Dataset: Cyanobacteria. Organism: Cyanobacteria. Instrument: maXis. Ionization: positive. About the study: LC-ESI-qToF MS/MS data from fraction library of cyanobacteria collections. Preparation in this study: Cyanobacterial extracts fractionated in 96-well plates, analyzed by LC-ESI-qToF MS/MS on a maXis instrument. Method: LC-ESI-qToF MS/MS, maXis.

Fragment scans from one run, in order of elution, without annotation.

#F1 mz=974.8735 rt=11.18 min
50.983:11 227.007:100 242.984:10 363.015:25 431.021:20 469.446:10 494.688:13 567.031:13 682.014:9 703.029:35 770.969:8 771.036:25 839.045:10 972.805:8

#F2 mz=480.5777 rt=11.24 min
227.057:52 275.214:68 332.244:63 369.453:66 413.467:51 434.714:59 441.523:100 477.712:82 478.464:46 478.726:79

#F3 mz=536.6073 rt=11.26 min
121.848:53 249.916:63 259.291:72 352.972:82 447.984:57 451.995:52 490.036:52 492.791:100 493.058:58 513.418:52 533.596:55 533.664:88 533.810:73 535.017:57

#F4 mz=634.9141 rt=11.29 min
159.040:18 160.043:5 227.061:100 228.075:5 243.287:5 295.087:9 353.099:5 363.101:69 364.104:7 431.122:69 432.127:7 499.142:16 500.150:9 631.749:11

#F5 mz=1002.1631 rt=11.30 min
227.060:17 229.068:7 322.027:5 363.100:13 386.062:6 434.684:5 440.425:6 494.802:100 495.808:48 496.810:11 499.145:7 527.064:5 697.435:5 703.196:8

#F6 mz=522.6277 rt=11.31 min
184.978:11 227.060:10 251.009:6 321.016:10 345.288:7 385.364:6 437.098:6 455.526:8 478.990:7 488.560:7 496.520:7 519.603:6 520.683:100 520.835:27

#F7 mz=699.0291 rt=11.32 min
77.882:14 159.039:34 227.062:100 363.099:22 431.121:68 431.167:11 432.135:11 499.140:16 531.152:11 562.770:11 567.169:64 571.187:11 635.178:25 696.984:15

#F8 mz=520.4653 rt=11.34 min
52.968:59 63.910:65 81.953:62 122.156:59 139.946:67 219.025:63 298.315:63 325.181:69 367.935:62 441.775:59 476.120:60 478.773:100 492.099:60 518.812:89

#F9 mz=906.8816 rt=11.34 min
227.062:100 363.102:25 431.118:36 495.806:13 499.143:25 567.159:26 568.155:11 635.182:18 703.208:23 704.195:12 771.222:25 772.241:12 839.247:13 904.975:11

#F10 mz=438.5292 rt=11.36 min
135.068:39 159.041:45 227.061:45 245.297:47 306.137:47 316.805:46 357.323:73 371.345:100 375.422:38 425.204:40 426.732:44 436.433:47 436.661:69 436.878:38

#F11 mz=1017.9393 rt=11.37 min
159.037:8 227.062:22 363.105:10 494.814:5 508.790:7 520.685:100 521.689:35 522.690:11 522.856:10 523.849:9 583.161:5 705.416:6 854.717:5 1014.157:7

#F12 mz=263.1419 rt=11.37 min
116.025:12 207.244:11 229.958:10 261.257:100

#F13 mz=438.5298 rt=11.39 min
97.005:51 184.977:48 257.244:53 301.316:58 302.329:46 357.319:51 371.341:100 372.345:96 387.930:53 400.445:56 402.463:51 406.446:44 433.427:67

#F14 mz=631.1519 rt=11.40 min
122.154:7 159.038:25 214.769:8 217.215:8 227.061:100 330.407:7 363.105:43 431.122:47 447.407:8 499.144:22 530.775:7 627.729:7 629.207:7 629.602:8

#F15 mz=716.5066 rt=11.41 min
159.039:53 227.061:58 321.019:35 354.997:36 431.121:76 432.143:35 432.439:100 433.447:35 460.442:94 461.444:45 516.142:59 687.259:32 698.779:50 713.856:64

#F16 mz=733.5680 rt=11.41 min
159.041:40 227.062:100 260.327:23 363.105:51 394.457:22 431.121:60 450.448:20 494.802:37 499.152:29 521.545:20 567.150:28 647.727:30 689.854:23 698.831:21

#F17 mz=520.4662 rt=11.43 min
116.907:40 227.069:50 272.335:45 331.032:43 403.469:38 453.390:43 456.028:47 457.048:50 457.857:41 483.584:61 490.559:41 518.335:39 518.583:61 518.818:100

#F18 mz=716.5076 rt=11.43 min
133.138:49 159.044:51 227.063:96 356.386:46 424.447:60 431.124:100 432.435:88 433.451:48 448.124:51 460.447:51 482.512:44 516.176:45 698.996:44 716.514:45

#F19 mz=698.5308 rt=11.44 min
159.042:23 219.055:14 227.062:100 228.063:18 277.271:15 363.099:29 377.193:18 425.443:16 431.125:66 499.140:32 567.162:54 615.097:15 695.768:14 696.340:15

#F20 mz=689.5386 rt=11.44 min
149.131:49 157.155:39 159.043:63 172.195:37 185.226:42 227.061:53 287.043:39 392.451:39 431.130:66 559.761:42 666.910:40 686.772:100 687.765:46 687.858:58

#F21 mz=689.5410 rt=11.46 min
176.050:52 183.153:47 227.061:100 243.799:44 289.317:47 352.989:47 487.465:43 489.946:40 520.858:43 553.125:47 563.648:46 633.226:47 675.697:42 686.775:89

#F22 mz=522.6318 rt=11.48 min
184.980:3 185.222:3 257.237:3 321.022:8 348.419:3 394.361:3 452.680:3 478.760:4 481.519:4 486.024:3 490.559:4 515.172:3 520.687:100 520.836:12

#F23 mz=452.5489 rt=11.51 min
124.025:59 140.171:49 183.109:52 184.981:56 200.919:58 227.057:93 277.690:58 369.319:63 371.350:100 385.368:87 393.415:55 413.457:54 449.507:55 450.419:97

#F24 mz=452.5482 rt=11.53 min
183.065:67 184.933:64 187.080:52 248.858:70 256.319:87 265.214:81 317.176:70 327.188:54 385.277:100 386.287:61 408.441:77 413.363:58 430.086:64 450.357:57

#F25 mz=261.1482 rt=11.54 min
105.977:100 162.150:100 179.031:100 190.037:80 259.185:100

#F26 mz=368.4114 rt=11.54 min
184.932:63 198.242:100 199.035:88 214.270:90 231.042:82 251.215:71 301.213:76 301.252:69 309.248:98 319.295:75

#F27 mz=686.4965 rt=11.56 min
200.954:36 227.201:58 227.968:41 355.721:41 362.927:59 378.904:41 424.254:72 460.235:64 502.887:49 615.444:35 636.237:38 650.473:55 683.428:100 684.345:41

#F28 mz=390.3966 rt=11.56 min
185.889:73 236.904:88 252.875:73 269.853:64 282.686:75 291.152:73 319.233:73 325.062:79 336.199:82 345.157:70 368.821:73 383.766:100 388.361:100 388.392:82

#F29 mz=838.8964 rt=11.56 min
158.963:22 226.951:100 227.956:19 228.968:9 294.941:12 362.927:19 430.915:36 498.901:9 548.986:11 566.892:20 634.882:46 635.876:10 702.883:16 770.844:11

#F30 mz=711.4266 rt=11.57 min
146.037:39 226.952:100 354.907:45 483.541:45 632.443:58 633.443:53 634.426:42 664.476:48 665.473:74 666.475:44 667.460:71 707.441:49 708.514:54 709.475:42
